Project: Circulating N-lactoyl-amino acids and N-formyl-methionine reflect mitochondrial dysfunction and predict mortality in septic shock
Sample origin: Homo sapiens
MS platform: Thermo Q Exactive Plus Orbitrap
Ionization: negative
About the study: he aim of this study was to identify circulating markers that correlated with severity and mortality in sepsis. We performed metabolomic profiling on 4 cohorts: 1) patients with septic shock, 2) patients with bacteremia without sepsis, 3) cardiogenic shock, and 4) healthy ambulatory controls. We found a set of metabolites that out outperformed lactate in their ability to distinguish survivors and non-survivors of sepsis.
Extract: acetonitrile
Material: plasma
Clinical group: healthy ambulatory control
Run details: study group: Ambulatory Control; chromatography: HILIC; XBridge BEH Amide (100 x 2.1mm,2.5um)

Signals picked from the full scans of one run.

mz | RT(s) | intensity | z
200.986 | 268 | 4.1e4 | -
345.016 | 268 | 3.7e4 | -
152.996 | 269 | 4.0e5 | -
218.020 | 269 | 1.5e5 | -
182.043 | 269 | 1.4e5 | -
204.971 | 269 | 1.2e5 | -
282.156 | 269 | 9.3e4 | -
263.012 | 269 | 8.2e4 | -
305.023 | 269 | 7.5e4 | -
286.974 | 269 | 5.5e4 | -
110.036 | 269 | 4.4e4 | -
280.979 | 269 | 4.2e4 | -
238.968 | 269 | 3.6e4 | -
171.041 | 270 | 5.0e5 | -
283.078 | 270 | 4.8e5 | 1
381.152 | 270 | 4.6e5 | 1
211.082 | 270 | 4.3e5 | -
415.125 | 270 | 1.8e5 | 1
246.981 | 270 | 1.7e5 | -
205.035 | 270 | 1.7e5 | -
242.065 | 270 | 1.5e5 | -
252.089 | 270 | 1.5e5 | -
245.039 | 270 | 9.9e4 | -
304.044 | 270 | 9.2e4 | -
126.056 | 270 | 9.0e4 | -
275.071 | 270 | 8.7e4 | -
194.067 | 270 | 7.5e4 | -
328.984 | 270 | 7.0e4 | -
250.987 | 270 | 6.5e4 | -
126.905 | 270 | 5.3e4 | -
261.078 | 270 | 5.0e4 | -
220.945 | 270 | 4.4e4 | -
437.107 | 270 | 4.2e4 | -
260.023 | 272 | 9.5e5 | -
293.105 | 272 | 6.7e5 | -
282.005 | 272 | 3.8e5 | 1
93.046 | 272 | 3.4e5 | -
249.079 | 272 | 2.0e5 | -
165.077 | 272 | 1.9e5 | -
354.141 | 272 | 1.8e5 | -
292.109 | 272 | 1.6e5 | -
220.083 | 272 | 1.5e5 | -
255.035 | 272 | 1.2e5 | -
201.054 | 272 | 8.7e4 | -
309.100 | 272 | 8.1e4 | -
233.057 | 272 | 7.7e4 | -
189.067 | 272 | 7.5e4 | -
155.033 | 272 | 5.8e4 | -
280.104 | 272 | 5.7e4 | -
166.018 | 272 | 5.2e4 | -
251.093 | 272 | 4.1e4 | -
191.093 | 272 | 4.1e4 | -
139.051 | 272 | 3.7e4 | -
279.089 | 273 | 9.8e5 | 1
369.134 | 273 | 6.5e5 | 1
300.112 | 273 | 6.1e5 | -
150.040 | 273 | 5.3e5 | -
215.104 | 273 | 5.3e5 | 1
230.047 | 273 | 3.4e5 | -
138.017 | 273 | 2.9e5 | -
124.002 | 273 | 2.7e5 | -
188.036 | 273 | 2.4e5 | -
198.038 | 273 | 2.3e5 | -
278.093 | 273 | 2.2e5 | -
337.125 | 273 | 2.2e5 | -
173.994 | 273 | 2.0e5 | -
206.002 | 273 | 1.9e5 | -
199.059 | 273 | 1.8e5 | -
342.086 | 273 | 1.7e5 | -
319.077 | 273 | 1.7e5 | -
100.041 | 273 | 1.7e5 | -
185.013 | 273 | 1.5e5 | -
176.056 | 273 | 1.4e5 | -
233.021 | 273 | 1.0e5 | -
270.040 | 273 | 8.0e4 | -
227.079 | 273 | 7.4e4 | -
215.129 | 273 | 7.2e4 | -
193.035 | 273 | 6.2e4 | -
207.999 | 273 | 6.1e4 | -
271.104 | 273 | 3.9e4 | -
258.075 | 274 | 1.0e6 | -
146.046 | 274 | 6.6e5 | -
120.996 | 274 | 6.3e5 | -
340.125 | 274 | 3.4e5 | 1
155.046 | 274 | 3.0e5 | -
260.072 | 274 | 3.0e5 | -
371.149 | 274 | 2.8e5 | -
203.037 | 274 | 2.6e5 | -
342.141 | 274 | 2.4e5 | -
365.120 | 274 | 2.3e5 | -
247.063 | 274 | 2.2e5 | -
239.093 | 274 | 2.0e5 | -
173.057 | 274 | 1.9e5 | -
285.094 | 274 | 1.7e5 | -
304.084 | 274 | 9.5e4 | -
173.026 | 274 | 9.0e4 | -
290.068 | 274 | 6.7e4 | -
363.123 | 274 | 6.6e4 | -
151.069 | 274 | 6.3e4 | -
205.119 | 274 | 4.7e4 | -
102.020 | 275 | 8.2e5 | -
222.098 | 275 | 7.0e5 | -
311.061 | 275 | 6.9e5 | -
374.113 | 275 | 6.6e5 | -
372.097 | 275 | 6.1e5 | 1
145.014 | 275 | 5.1e5 | -
129.019 | 275 | 4.8e5 | -
325.003 | 275 | 3.8e5 | -
82.030 | 275 | 3.0e5 | -
233.010 | 275 | 1.9e5 | -
322.040 | 275 | 1.8e5 | -
310.065 | 275 | 1.8e5 | -
279.035 | 275 | 1.6e5 | -
194.046 | 275 | 9.7e4 | -
324.094 | 275 | 9.6e4 | -
148.002 | 275 | 7.0e4 | -
249.025 | 275 | 6.3e4 | -
142.999 | 275 | 5.9e4 | -
303.076 | 275 | 5.9e4 | -
135.983 | 275 | 5.8e4 | -
200.093 | 275 | 4.5e4 | -
331.071 | 276 | 4.3e5 | 1
181.009 | 276 | 3.1e5 | -
259.013 | 276 | 1.3e5 | -
211.098 | 276 | 1.2e5 | -
172.989 | 276 | 6.8e4 | -
309.046 | 276 | 5.6e4 | -
132.996 | 278 | 9.8e5 | 1
147.066 | 278 | 5.3e5 | -
163.061 | 278 | 4.3e5 | -
157.025 | 278 | 2.0e5 | -
113.061 | 278 | 1.7e5 | -
113.036 | 278 | 1.4e5 | -
211.001 | 278 | 1.2e5 | -
164.978 | 278 | 9.0e4 | -
299.099 | 278 | 7.2e4 | -
182.989 | 278 | 5.9e4 | -
301.059 | 278 | 5.4e4 | -
365.135 | 278 | 5.1e4 | -
127.051 | 278 | 4.6e4 | -
94.005 | 278 | 4.0e4 | -
141.067 | 279 | 6.1e5 | -
99.007 | 279 | 5.5e5 | -
94.981 | 279 | 3.5e5 | -
178.072 | 279 | 2.2e5 | -
326.125 | 279 | 1.9e5 | -
100.986 | 279 | 1.8e5 | -
152.007 | 279 | 1.8e5 | -
204.088 | 279 | 1.2e5 | -
332.145 | 279 | 1.0e5 | -
296.099 | 279 | 9.7e4 | -
185.093 | 279 | 9.3e4 | -
339.110 | 279 | 9.3e4 | -
244.032 | 279 | 8.9e4 | -
173.082 | 279 | 8.7e4 | -
144.975 | 279 | 8.6e4 | -
142.996 | 279 | 8.3e4 | -
151.015 | 279 | 7.6e4 | -
187.109 | 279 | 7.2e4 | -
76.970 | 279 | 6.8e4 | -
132.030 | 279 | 6.6e4 | -
152.048 | 279 | 6.5e4 | -
145.062 | 279 | 6.4e4 | -
123.056 | 279 | 4.9e4 | -
178.064 | 279 | 4.5e4 | -
198.114 | 280 | 3.7e5 | -
283.030 | 280 | 2.8e5 | -
116.072 | 280 | 2.7e5 | -
102.056 | 280 | 2.7e5 | -
154.062 | 280 | 2.0e5 | -
297.028 | 280 | 8.2e4 | -
217.119 | 280 | 7.4e4 | -
282.033 | 280 | 6.8e4 | -
325.077 | 280 | 6.1e4 | -
213.113 | 281 | 2.9e5 | -
234.976 | 281 | 1.9e5 | -
307.084 | 281 | 9.5e4 | -
225.088 | 281 | 6.4e4 | -
233.930 | 281 | 6.4e4 | -
242.985 | 281 | 4.8e4 | -
204.014 | 282 | 8.4e5 | 1
209.057 | 282 | 3.5e5 | -
266.014 | 282 | 2.1e5 | -
286.017 | 282 | 1.6e5 | -
469.056 | 282 | 1.6e5 | -
346.038 | 282 | 9.6e4 | -
361.081 | 282 | 7.7e4 | -
173.093 | 282 | 4.0e4 | -
142.087 | 284 | 3.1e5 | -
226.058 | 284 | 2.3e5 | -
504.132 | 284 | 1.7e5 | 1
283.078 | 284 | 1.3e5 | -
258.056 | 284 | 1.1e5 | -
530.147 | 284 | 8.0e4 | -
409.035 | 284 | 7.9e4 | -
244.006 | 284 | 6.8e4 | -
369.067 | 284 | 6.6e4 | -
189.077 | 284 | 5.2e4 | -
156.001 | 284 | 4.6e4 | -
122.000 | 285 | 2.7e5 | -
